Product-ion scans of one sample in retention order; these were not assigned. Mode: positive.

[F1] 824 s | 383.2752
81.0699:7 132.9857:5 146.9770:4 161.1349:4 179.9817:5 195.2112:6 205.1879:6 226.9916:4 240.0464:6 321.3090:5 337.2386:4 337.2906:8 338.0275:6 338.3437:11 339.3531:6 349.7651:3 358.9749:3 367.2631:5 371.7697:6 381.1305:5 381.3980:5 383.2789:100

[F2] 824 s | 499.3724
87.0442:20 133.0227:32 175.1258:6 183.9993:4 184.8659:3 232.1302:3 244.2592:13 245.2717:4 248.8997:3 261.1544:4 272.2912:7 300.8313:4 383.8076:3 411.3247:5 419.2716:4 434.2420:4 458.2527:5 475.3906:7 481.2880:4 497.3327:7 497.5063:15 499.3718:100

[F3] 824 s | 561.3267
130.9981:5 163.1503:5 177.1623:5 251.0415:5 264.2701:23 282.2845:17 310.3098:11 374.0987:6 457.2821:16 482.5160:5 500.3696:9 509.2963:6 532.5646:5 546.5387:11 549.2566:10 558.3212:5 558.3595:9 559.2864:10 559.3773:53 559.5143:33 559.5800:6 561.3211:100

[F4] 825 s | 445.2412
165.0996:4 166.0903:5 204.1776:4 216.9218:5 219.1398:4 226.9385:5 242.2830:4 263.9370:5 278.9237:4 279.0008:4 302.2426:6 309.9824:5 343.7625:5 399.2452:7 400.1789:5 400.2230:8 400.7100:5 418.2270:4 429.3614:4 436.1793:8 443.3300:18 445.2375:100

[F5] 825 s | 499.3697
133.0250:12 203.1264:16 244.2598:23 252.2301:9 252.8788:8 256.2673:10 272.3047:11 272.9681:7 343.9581:7 411.3311:12 430.5173:9 456.7972:8 457.2782:8 469.3490:8 481.2827:8 496.3527:11 496.5061:12 496.5979:8 496.9272:8 497.4551:11 497.5062:26 499.3710:100

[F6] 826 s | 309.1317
80.9484:7 82.9455:19 87.0437:10 136.9828:6 137.0957:7 140.9045:8 162.9968:6 172.9820:7 270.2761:3 290.9591:7 307.1911:12 307.2353:5 309.1301:100

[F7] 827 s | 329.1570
80.9504:10 90.0529:10 115.9631:6 136.0079:12 158.9512:7 162.9086:19 190.8967:11 204.9980:12 216.8824:7 217.0854:13 240.8743:11 245.8763:9 252.9105:12 264.9034:8 281.9023:16 283.1497:7 286.3134:9 288.0441:10 305.1865:10 327.0560:10 327.2061:10 329.1604:100

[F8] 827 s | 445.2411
85.0302:4 95.0853:6 108.0893:4 139.0750:6 157.0050:7 195.1370:5 216.9288:3 233.1433:4 243.8466:4 270.1252:4 274.9207:4 313.2789:5 341.1963:4 399.2283:4 400.9495:5 403.1511:4 419.9251:4 443.1730:6 443.3029:21 443.3317:14 443.3628:13 445.2405:100

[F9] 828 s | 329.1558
118.9562:7 149.1365:10 158.9677:7 159.9744:8 194.8717:6 213.8797:6 222.8617:9 238.8736:7 245.2202:7 248.8624:7 253.9089:6 258.8759:8 259.1583:6 262.8942:14 263.8895:9 270.0715:6 280.9086:13 285.1634:6 298.3130:8 327.1579:6 327.2495:8 329.1587:100

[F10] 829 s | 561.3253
163.1486:6 217.1440:5 264.2698:16 265.2689:7 282.2738:11 310.3080:14 324.9247:5 387.9398:5 456.8687:8 457.2808:8 469.2906:5 493.4929:6 499.3695:6 515.3167:9 532.6859:7 546.5166:6 558.3518:10 558.5355:6 558.8574:5 559.3780:100 559.5159:28 561.3280:95

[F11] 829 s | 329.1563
90.9759:10 149.1294:8 201.1306:9 212.8781:10 223.9033:8 225.1170:8 234.8939:12 235.9027:10 253.9068:8 257.0605:8 257.8759:7 263.8891:16 265.7704:11 265.8832:8 267.1598:8 281.9049:8 283.8992:13 286.2968:8 291.2625:9 327.0867:12 327.2554:19 329.1606:100

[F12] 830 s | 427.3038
80.9508:8 90.9746:6 115.9631:7 135.0050:9 151.0755:6 165.0948:15 166.0596:7 166.0950:9 172.9725:7 200.0711:6 201.2031:8 209.1315:6 214.1377:8 303.2995:7 307.7400:8 344.9610:8 361.1920:11 381.2675:7 425.2232:20 425.4563:17 425.4819:16 427.3042:100

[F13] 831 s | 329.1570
90.9770:8 133.9754:8 158.9636:15 231.8943:7 235.8975:6 238.0158:6 242.8719:7 256.8905:9 260.9969:6 263.8904:10 264.9011:10 270.9206:6 281.0470:9 281.9117:12 283.1525:19 286.9097:6 327.1670:16 327.2308:6 327.2720:6 327.2951:7 327.3819:10 329.1599:100

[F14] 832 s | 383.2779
90.9750:6 101.0759:5 148.9821:6 153.1225:6 169.0279:6 211.0434:7 277.1976:4 334.9007:6 336.0532:7 338.3433:10 339.3376:5 341.1816:7 360.0032:4 381.1254:7 381.1759:9 381.2407:8 381.3307:8 383.2785:100

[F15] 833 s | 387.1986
108.0819:7 135.1112:7 199.0471:2 201.9813:5 216.9235:3 222.2260:3 260.0565:5 273.0337:4 283.1447:12 313.1997:3 338.9929:4 341.1920:15 345.1491:5 350.1435:4 385.1679:6 385.2197:3 385.2620:45 387.2015:100

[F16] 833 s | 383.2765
119.9745:8 132.9835:9 146.9979:6 169.0269:10 190.9035:26 191.8945:8 193.0800:8 213.1063:10 216.9194:10 239.1411:10 241.0631:7 264.0670:7 267.1134:7 283.1486:8 321.2914:9 341.1962:13 352.1692:7 364.3924:10 381.1455:9 381.2319:18 381.3330:7 383.2759:100

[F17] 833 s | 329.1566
82.9522:4 90.9766:17 97.0645:4 127.0712:6 149.0592:5 155.1140:6 158.9654:16 161.0181:7 162.9044:5 190.8976:6 226.9952:8 229.1156:7 261.0665:7 262.8885:5 263.8887:9 269.0840:4 275.2044:5 281.8622:4 287.1917:8 327.1747:6 327.1959:6 329.1546:100

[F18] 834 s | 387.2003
82.9452:4 90.9786:5 109.0974:4 158.9623:3 218.0635:4 218.9116:7 221.1128:4 273.8016:4 280.0780:5 283.1516:6 293.2494:4 299.1455:4 339.3505:3 342.1978:4 347.1906:6 385.1457:2 385.2527:45 385.3016:11 387.1991:100

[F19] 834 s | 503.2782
90.9796:8 151.1523:8 153.0879:11 184.8928:7 189.1588:10 212.9698:11 241.2195:9 255.0867:7 301.2672:6 325.8979:10 347.6589:8 399.2104:8 425.9869:8 453.9950:7 457.2682:9 457.2988:7 458.2839:8 479.2349:8 501.2606:11 501.3315:31 501.4497:9 503.2797:100

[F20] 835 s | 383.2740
87.0457:6 175.1195:7 176.9856:6 181.0794:5 183.0452:6 199.9506:4 218.0452:4 218.2574:6 221.2281:7 237.1549:6 241.1393:6 268.1195:4 275.2719:5 295.1934:5 298.2059:4 313.2027:8 318.2083:7 341.1992:10 364.3871:6 366.2143:4 372.1775:4 383.2726:100

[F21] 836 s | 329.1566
90.9544:9 90.9753:9 97.1023:9 98.9875:7 150.9277:6 157.0848:10 174.0947:9 174.9952:9 188.1269:7 193.8810:9 229.1080:10 240.8703:7 253.9319:13 263.8899:10 283.1550:19 289.1622:6 290.1507:10 304.9082:9 323.9812:9 327.1144:7 327.1972:15 329.1566:100

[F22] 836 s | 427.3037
81.0726:4 90.9764:4 148.0488:4 179.1045:4 191.1421:5 206.9645:3 226.9534:10 256.8891:4 258.0032:4 259.0915:3 338.3324:5 340.8904:3 355.2893:4 381.2668:3 386.2328:5 386.2708:4 390.2815:3 424.4517:4 425.2030:4 425.2886:5 425.4870:7 427.3012:100

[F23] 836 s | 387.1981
80.9468:6 109.0973:7 141.0141:7 161.0247:7 173.0690:5 187.1493:7 195.1127:6 216.9147:7 225.0951:6 233.8999:6 259.0552:4 284.8145:6 295.1258:6 320.9826:7 321.8508:8 341.1967:28 343.9605:7 370.9456:4 371.1395:5 385.2548:80 385.3024:7 387.1988:100

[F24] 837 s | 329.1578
80.9461:6 90.9787:13 98.9836:6 118.9691:9 130.9702:6 159.0208:4 180.1163:7 190.9705:5 198.8641:4 230.8935:7 258.8947:8 261.9049:4 263.8841:6 268.9964:4 280.8941:8 281.0631:8 281.9025:17 282.9032:7 283.1568:8 305.9699:9 323.9594:7 329.1569:100

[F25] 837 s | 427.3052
90.9779:5 123.0871:6 150.9710:5 163.1174:7 165.0884:10 177.0908:5 287.1256:4 301.1098:4 301.1414:5 302.9767:5 338.3534:5 380.1527:7 384.9581:7 396.9445:7 403.1783:5 405.0054:5 423.9751:4 425.0139:5 425.0615:5 425.2782:8 425.4489:5 427.3074:100

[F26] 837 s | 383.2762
87.0454:8 90.9779:5 193.0907:11 221.9678:11 324.2109:10 339.2504:9 339.4118:8 340.0736:11 347.2245:8 362.8540:10 375.9756:6 381.0956:9 383.2777:100

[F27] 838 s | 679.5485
117.0903:9 215.1440:3 244.1586:2 252.8801:2 273.1884:3 306.2184:4 331.2297:3 339.2467:3 364.2582:2 371.1787:2 389.2525:3 625.1794:3 631.4042:4 635.4271:3 661.4462:3 663.4415:2 675.9521:5 676.3553:2 677.4127:36 677.5256:2 677.9893:3 679.5479:100

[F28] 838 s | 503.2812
80.9511:5 82.9468:4 90.9733:4 139.1434:4 184.8870:3 208.0038:3 209.0738:3 217.0707:3 315.1570:3 338.8724:4 347.0472:3 371.0933:3 399.2242:3 457.2693:10 462.9809:3 481.0233:3 485.1110:4 500.4265:3 500.5157:5 501.3249:6 501.3746:4 503.2823:100

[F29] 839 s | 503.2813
81.0723:7 96.0856:10 97.1000:9 163.0036:7 181.0303:6 224.0971:8 299.1262:8 332.8251:6 335.9257:6 336.9822:7 351.0638:8 407.2571:11 411.2781:7 457.2802:26 462.9168:7 465.3992:7 476.2646:7 484.3507:7 500.2980:9 501.3325:19 501.4658:6 503.2804:100

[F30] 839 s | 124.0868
83.0628:1 124.0874:100

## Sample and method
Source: Mus musculus
MS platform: maXis
Sample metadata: treatment: poly I:C, no Streptococcus; material: cecum
Dataset: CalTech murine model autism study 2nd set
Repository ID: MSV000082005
